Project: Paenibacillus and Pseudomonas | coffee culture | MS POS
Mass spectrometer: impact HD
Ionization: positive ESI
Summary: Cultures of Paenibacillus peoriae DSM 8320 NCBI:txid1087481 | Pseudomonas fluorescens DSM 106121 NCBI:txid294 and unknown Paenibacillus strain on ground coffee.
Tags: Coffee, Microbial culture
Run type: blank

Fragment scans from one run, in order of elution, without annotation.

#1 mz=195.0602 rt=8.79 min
138.0308:100, 195.0602:37, 110.0303:31, 123.0040:17, 139.0325:11, 83.0125:8, 108.9983:7, 111.0350:4, 80.9970:2

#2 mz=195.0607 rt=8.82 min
138.0301:100, 110.0296:38, 195.0592:35, 123.0045:9, 83.0126:7, 139.0301:6, 80.9970:4, 150.9302:2

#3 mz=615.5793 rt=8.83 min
615.5789:100, 613.5626:16, 559.5111:10, 104.9510:9, 175.0022:8, 186.9665:7, 613.5120:7, 209.0546:6, 280.1222:6, 613.3471:6, 181.0535:6, 176.0345:6, 560.5255:5, 351.1628:5, 557.4507:5

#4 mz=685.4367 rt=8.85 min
685.4367:100

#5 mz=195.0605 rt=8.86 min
138.0306:100, 110.0293:27, 195.0598:21, 123.0037:11, 108.9995:7, 139.0342:6, 83.0121:4, 68.9916:2, 150.9344:2

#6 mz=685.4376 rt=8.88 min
685.4370:100

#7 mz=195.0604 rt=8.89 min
138.0308:100, 110.0294:25, 195.0604:23, 123.0042:22, 139.0321:8, 108.9963:5, 83.0124:4, 111.0298:2

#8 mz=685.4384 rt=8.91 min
685.4388:100

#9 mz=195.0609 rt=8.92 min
138.0301:100, 195.0605:38, 110.0297:29, 123.0042:9, 139.0328:9, 108.9977:5, 83.0154:5, 96.9970:3, 150.9337:3, 111.0363:2, 132.9226:2

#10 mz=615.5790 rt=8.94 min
615.5819:100, 613.5662:12, 104.9501:8, 134.9676:6, 175.0023:5, 613.4106:5, 311.1308:5, 354.9891:5, 253.0900:5, 184.8623:5, 474.0263:5, 559.5142:4

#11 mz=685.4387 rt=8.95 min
685.4395:100, 685.3034:1

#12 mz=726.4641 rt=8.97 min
685.4385:100, 686.4432:46, 687.4436:11

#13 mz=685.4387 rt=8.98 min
685.4387:100

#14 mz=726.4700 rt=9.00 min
685.4386:100, 686.4424:39, 687.4439:11

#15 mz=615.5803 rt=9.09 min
615.5769:100, 613.5581:25, 186.9686:18, 613.3438:11, 184.8592:10, 176.9837:9, 104.9525:9, 120.9485:9, 533.0065:9, 132.9521:8, 271.9507:7, 203.0025:7, 64.9255:7, 219.0368:6, 268.9800:6, 217.0231:6

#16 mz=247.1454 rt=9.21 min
124.0477:100, 148.0527:25, 165.0812:14, 107.9246:10, 107.0180:10, 186.8986:8, 184.8586:6, 80.8996:5

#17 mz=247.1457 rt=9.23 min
124.0489:100, 148.0527:29, 107.9242:14, 184.8603:9, 165.0833:9, 107.0188:8, 125.0478:7, 149.0541:5, 83.0123:4

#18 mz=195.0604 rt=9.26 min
138.0302:100, 195.0603:35, 110.0295:21, 123.0040:14, 83.0126:7, 139.0327:6

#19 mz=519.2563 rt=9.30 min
519.2581:100, 184.8600:11, 80.9015:6, 244.8246:4, 242.8236:4, 285.8049:3, 196.8385:2, 140.8694:2, 228.8988:2, 142.8639:2

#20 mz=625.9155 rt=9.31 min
623.0299:100, 624.0324:27, 242.8267:20, 184.8628:20, 565.9054:20, 318.9029:19, 300.7899:17, 622.0309:16, 579.9186:14, 547.8901:13, 346.7771:10, 358.7533:10, 541.0101:9, 580.9310:9, 107.9248:8, 80.8988:8, 244.8242:7, 561.9120:7, 302.7803:7, 355.9217:6, 535.2309:6, 539.9954:6, 319.9037:5, 371.1442:5, 198.8347:5, 560.0089:5, 529.8831:5, 361.9293:5

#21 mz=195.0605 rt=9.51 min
138.0302:100, 195.0608:27, 110.0298:19, 150.9351:14, 123.0045:12, 132.9210:11, 139.0335:7, 83.0129:5, 108.9976:5, 90.9016:3, 185.9211:2, 72.8868:2

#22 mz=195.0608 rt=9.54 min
138.0304:100, 195.0603:34, 110.0297:23, 123.0039:15, 150.9354:14, 132.9213:13, 185.9205:8, 139.0330:8, 83.0128:8, 152.9185:4, 149.9388:4, 70.9066:4, 187.9162:4, 169.8877:4, 142.9189:4, 108.9991:3, 90.9026:3, 131.9238:3, 155.9413:2, 148.9380:2

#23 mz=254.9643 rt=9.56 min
98.9316:100, 116.9453:64, 194.9728:37, 134.9598:29, 176.9589:20, 212.9851:15, 152.9736:15, 150.9349:6, 173.9531:4, 152.9152:3, 132.9207:3, 154.9134:3, 197.9509:3, 188.8996:3, 195.9761:3, 187.9160:3, 101.9050:3, 115.9229:3, 185.9194:2, 71.9015:2, 170.8888:2, 142.9179:2, 171.8799:2, 131.9219:2, 168.9462:2, 169.8830:2

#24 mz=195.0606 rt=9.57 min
138.0302:100, 195.0605:31, 185.9210:27, 110.0297:21, 150.9348:21, 132.9211:18, 123.0042:15, 169.8876:9, 187.9179:7, 139.0340:7, 83.0129:6, 90.9016:5, 70.9068:5, 153.9268:5, 142.9183:5, 148.9371:5, 72.8866:4, 137.8922:4, 152.9345:4, 122.9020:4, 156.9129:3, 152.9190:3, 166.9106:3, 171.8826:3, 167.9081:3, 131.9239:3, 168.9488:3, 108.9980:3

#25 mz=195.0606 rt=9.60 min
138.0302:100, 195.0608:32, 150.9351:24, 110.0297:21, 132.9214:19, 185.9210:17, 123.0038:13, 139.0330:8, 169.8866:7, 90.9019:7, 187.9160:7, 83.0130:6, 72.8868:5, 142.9180:5, 148.9370:4, 168.9492:4, 153.9261:4, 108.9980:4, 70.9069:4, 137.8920:3, 156.9140:3, 122.9022:3, 152.9188:3, 152.9358:3, 171.8838:3, 134.9213:3, 111.0145:2

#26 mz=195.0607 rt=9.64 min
138.0302:100, 195.0606:29, 150.9350:27, 110.0297:25, 132.9213:21, 123.0041:11, 185.9207:10, 139.0331:6, 83.0127:6, 142.9182:6, 72.8867:5, 148.9384:5, 90.9021:5, 187.9161:4, 70.9067:3, 169.8879:3, 168.9482:3, 166.9500:3, 98.9321:3, 108.9984:3, 111.0143:2, 153.9254:2

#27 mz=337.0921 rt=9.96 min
197.9480:100, 215.9605:82, 179.9344:38, 101.9062:34, 98.9317:21, 119.9212:20, 194.9727:17, 176.9588:13, 200.9916:13, 137.9351:13, 196.9695:11, 116.9458:10, 212.9854:9, 178.9562:8, 337.0913:7, 198.9614:6, 134.9605:5, 216.9636:5, 214.9814:5, 180.9482:5, 257.9582:4, 155.9489:4, 217.9572:4, 102.9251:4, 182.9225:4, 275.9677:3, 182.9762:3, 200.9380:3

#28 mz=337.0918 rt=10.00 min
215.9604:100, 197.9476:99, 101.9070:49, 179.9357:39, 98.9317:24, 194.9727:21, 119.9212:21, 116.9454:14, 196.9704:13, 155.9494:13, 176.9606:13, 178.9562:10, 198.9633:10, 137.9359:10, 200.9908:9, 337.0932:7, 214.9825:7, 217.9559:7, 182.9783:7, 200.9353:6, 257.9590:6, 180.9482:6, 212.9854:6, 134.9595:6, 216.9634:6, 199.9452:5, 292.9705:5, 152.9719:4

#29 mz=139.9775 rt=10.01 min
94.9661:100, 124.9289:45, 96.9622:40, 62.9384:38, 98.9608:38, 95.9600:36, 85.9580:34, 103.9724:30, 124.9683:22, 115.9698:19, 86.9496:16, 106.9135:16, 104.9716:16, 117.9653:14, 78.9747:13, 98.9305:12, 106.9575:11, 56.9137:10, 101.9495:10, 110.9641:9, 60.9584:9, 88.9463:9, 63.9442:9, 67.9416:9, 127.9441:9

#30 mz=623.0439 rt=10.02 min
623.0444:100, 540.0142:79, 477.9936:31, 558.0254:24, 475.9960:16, 455.9902:15, 393.9673:11, 415.9717:10, 541.0175:9, 413.9742:9, 351.9540:6, 331.9458:6, 289.9309:4, 457.9851:4

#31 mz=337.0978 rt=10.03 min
197.9521:100, 215.9652:88, 179.9383:62, 101.9090:42, 119.9238:23, 194.9761:21, 98.9332:19, 176.9632:16, 116.9485:14, 212.9890:13, 196.9729:11, 137.9370:11, 337.0994:8, 214.9854:8, 257.9623:7, 198.9671:7, 134.9622:7, 200.9937:7, 180.9546:7, 178.9615:7, 199.9513:7, 216.9707:6, 275.9747:6, 200.9399:6, 102.9276:6, 182.9280:5, 152.9764:5, 217.9594:4
